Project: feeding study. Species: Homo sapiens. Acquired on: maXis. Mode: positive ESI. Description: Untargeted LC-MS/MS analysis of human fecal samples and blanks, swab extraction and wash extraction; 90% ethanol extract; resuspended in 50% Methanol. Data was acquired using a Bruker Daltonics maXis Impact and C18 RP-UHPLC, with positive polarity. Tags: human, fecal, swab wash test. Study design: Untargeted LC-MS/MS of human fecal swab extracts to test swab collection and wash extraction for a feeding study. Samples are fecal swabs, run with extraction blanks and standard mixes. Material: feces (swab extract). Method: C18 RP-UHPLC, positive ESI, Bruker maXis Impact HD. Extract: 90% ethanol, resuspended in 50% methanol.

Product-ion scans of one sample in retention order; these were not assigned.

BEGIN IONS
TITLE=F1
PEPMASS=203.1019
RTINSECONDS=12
190.9898 17
164.9909 61
163.9944 28
162.9938 100
146.9808 27
145.9843 24
144.9835 52
134.9991 23
128.9705 28
127.9737 19
126.9730 58
110.9605 24
109.9634 23
108.9624 60
END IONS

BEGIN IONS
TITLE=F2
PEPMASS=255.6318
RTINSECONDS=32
238.1184 8
210.1129 6
196.1201 9
195.1128 100
167.1165 24
154.0734 4
137.0969 7
125.0706 22
110.0718 18
98.0605 7
70.0664 10
END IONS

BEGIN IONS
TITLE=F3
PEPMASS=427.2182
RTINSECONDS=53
427.2164 28
346.2180 24
311.1475 13
310.1398 100
266.1141 40
264.1346 23
248.1033 13
246.1227 32
220.1138 13
208.1045 14
190.0975 12
188.0721 12
163.0857 11
153.1008 14
END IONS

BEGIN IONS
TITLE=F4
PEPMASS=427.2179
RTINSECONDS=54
427.2179 41
311.1444 15
310.1394 100
292.1288 19
267.1188 17
266.1125 48
264.1347 36
248.1016 15
246.1248 31
220.1115 18
208.1098 28
190.0933 14
188.0727 19
153.1020 12
END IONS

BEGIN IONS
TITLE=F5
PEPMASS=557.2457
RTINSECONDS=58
539.2287 28
521.2216 22
503.2100 19
393.1787 100
375.1684 47
333.1552 78
305.1610 44
234.0874 21
216.0772 20
192.0779 21
188.0753 27
174.0692 27
165.0652 25
136.0618 62
END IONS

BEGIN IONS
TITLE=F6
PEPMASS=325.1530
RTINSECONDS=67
325.1554 8
323.1451 7
277.0947 7
233.0692 10
189.0439 8
166.0609 100
162.0902 14
144.0806 12
134.0982 7
123.0791 10
120.0794 6
120.0564 34
116.0709 7
105.0695 10
END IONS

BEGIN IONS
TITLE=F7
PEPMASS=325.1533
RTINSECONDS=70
323.1455 11
277.0960 7
251.0838 9
233.0676 12
181.0816 6
166.0617 100
163.0267 7
162.0916 14
139.1068 6
134.0984 9
123.0816 7
122.0704 7
120.0558 46
105.0718 9
END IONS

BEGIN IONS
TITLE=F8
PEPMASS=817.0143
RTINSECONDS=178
422.9988 23
422.0055 13
421.0015 92
420.0078 15
419.0039 100
240.9825 6
238.9849 10
221.0188 11
END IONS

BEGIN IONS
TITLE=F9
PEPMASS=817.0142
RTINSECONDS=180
422.9991 22
422.0053 11
421.0013 91
420.0079 13
419.0041 100
240.9821 5
238.9849 10
221.0195 11
END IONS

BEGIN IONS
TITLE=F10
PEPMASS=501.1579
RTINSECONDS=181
501.1588 100
412.2481 7
395.2254 8
290.1127 5
267.1599 5
267.1268 7
236.9816 7
230.0852 4
215.1400 6
213.1226 6
201.0083 4
174.9691 21
145.0069 10
85.0270 5
END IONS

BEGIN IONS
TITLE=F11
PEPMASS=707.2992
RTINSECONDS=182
671.2730 23
509.2219 21
491.2118 21
481.2311 55
443.1668 21
419.0016 23
363.1214 24
348.1912 21
311.1451 25
309.1397 100
307.1516 22
263.1030 22
245.0923 27
235.1075 22
END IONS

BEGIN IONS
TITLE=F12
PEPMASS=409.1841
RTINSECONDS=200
409.1840 28
407.1897 100
349.1845 32
265.0618 35
222.0560 21
END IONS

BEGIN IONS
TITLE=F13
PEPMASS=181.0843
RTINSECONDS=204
181.0847 100
179.0714 67
168.0665 27
158.9683 17
152.0635 50
124.0834 17
123.0802 92
122.0731 23
115.0558 41
END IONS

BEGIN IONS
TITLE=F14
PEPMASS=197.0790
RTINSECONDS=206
197.0792 57
179.0613 15
178.0657 52
177.0580 19
169.0815 15
169.0674 12
168.0799 100
167.0732 56
156.0381 9
154.0397 38
151.0548 17
136.0513 10
119.0736 31
118.0644 11
END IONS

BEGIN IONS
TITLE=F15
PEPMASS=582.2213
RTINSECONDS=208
582.2206 17
304.0988 42
300.0836 40
293.1298 20
283.0592 10
282.0719 28
272.0883 23
267.1211 25
266.1189 100
255.0634 15
254.0781 15
252.1026 9
226.0836 9
143.0459 15
END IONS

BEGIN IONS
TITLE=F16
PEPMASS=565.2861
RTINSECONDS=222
565.2853 100
339.1348 4
323.1378 1
266.1196 7
265.1089 2
229.1563 2
213.1262 1
197.1314 2
185.1684 2
177.1132 2
137.0595 2
136.0761 2
133.0869 4
89.0613 4
END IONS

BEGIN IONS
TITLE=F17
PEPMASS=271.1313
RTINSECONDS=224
271.1332 11
251.0806 13
249.1194 21
233.0711 20
226.0859 23
207.0569 16
198.0914 24
197.0815 18
196.0767 100
181.0403 14
180.0814 13
163.0285 18
145.0167 16
123.0810 12
END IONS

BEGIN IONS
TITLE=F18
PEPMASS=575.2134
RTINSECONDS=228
575.2135 100
573.3320 15
572.3255 92
571.3256 9
415.1078 9
371.1196 14
329.1516 7
267.1589 8
247.0659 5
230.1581 5
229.1571 7
137.0601 7
136.0763 5
120.0821 5
END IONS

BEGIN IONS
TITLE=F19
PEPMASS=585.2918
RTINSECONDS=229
585.2920 100
583.2966 23
481.1541 4
357.1795 3
313.1636 4
293.0922 3
254.0847 6
253.1000 5
244.0939 6
236.0728 6
213.1241 7
210.0925 9
181.0856 3
180.0823 6
END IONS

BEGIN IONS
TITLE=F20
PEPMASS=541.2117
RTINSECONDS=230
271.1095 32
269.0942 8
255.0865 14
254.0833 74
253.0989 45
237.0754 8
236.0722 49
226.0877 7
211.0962 14
210.0926 100
196.0768 26
182.0974 10
181.0857 8
180.0819 53
END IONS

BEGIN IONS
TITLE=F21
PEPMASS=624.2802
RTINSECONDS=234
622.0323 100
540.0085 12
477.9944 4
274.1086 6
END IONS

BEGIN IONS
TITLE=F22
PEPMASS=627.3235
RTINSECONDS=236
627.3232 100
625.3195 1
624.0359 2
571.3188 1
570.3256 2
569.3166 6
301.1165 1
284.1203 1
274.1094 2
215.0984 1
214.1273 1
213.1250 5
209.0786 1
197.0786 1
END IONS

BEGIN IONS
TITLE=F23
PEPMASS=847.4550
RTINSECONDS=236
847.4553 100
845.4293 1
295.1283 1
213.1225 1
END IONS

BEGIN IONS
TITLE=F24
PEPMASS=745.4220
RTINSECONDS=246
745.4222 100
END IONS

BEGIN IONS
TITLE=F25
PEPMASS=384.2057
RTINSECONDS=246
384.2055 100
382.1990 5
381.6995 10
381.1990 3
277.0969 4
251.0820 3
233.0703 3
207.0533 3
189.0437 2
180.1015 2
177.1129 5
144.0778 3
133.0864 8
89.0603 8
END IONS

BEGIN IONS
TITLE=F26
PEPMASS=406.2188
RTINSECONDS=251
406.2190 100
403.7126 11
403.2106 5
279.1370 7
277.0978 4
251.0830 3
233.0752 6
222.0564 5
206.1208 5
177.1139 6
166.0867 3
144.0780 4
133.0862 9
89.0606 12
END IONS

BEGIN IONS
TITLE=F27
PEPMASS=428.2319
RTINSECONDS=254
428.2309 100
426.2247 2
425.7255 9
425.2230 7
403.2086 2
277.0963 2
251.0809 2
240.1104 2
233.0714 3
207.0540 2
177.1127 4
144.0778 2
133.0864 9
89.0603 8
END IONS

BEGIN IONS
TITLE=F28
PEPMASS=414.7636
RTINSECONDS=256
237.1030 16
220.0763 22
194.0964 16
193.0850 14
192.0813 100
END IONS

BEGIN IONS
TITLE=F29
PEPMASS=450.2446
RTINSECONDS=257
450.2450 100
448.2394 2
447.7372 7
447.2367 10
425.2251 1
277.0980 2
251.0823 1
240.1122 1
233.0708 2
221.1399 1
177.1129 5
144.0775 2
133.0866 7
89.0605 8
END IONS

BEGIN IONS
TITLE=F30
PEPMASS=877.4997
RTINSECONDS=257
877.4996 100
435.1188 1
413.1341 1
395.1285 1
237.1029 1
220.0776 1
133.0869 1
89.0604 1
END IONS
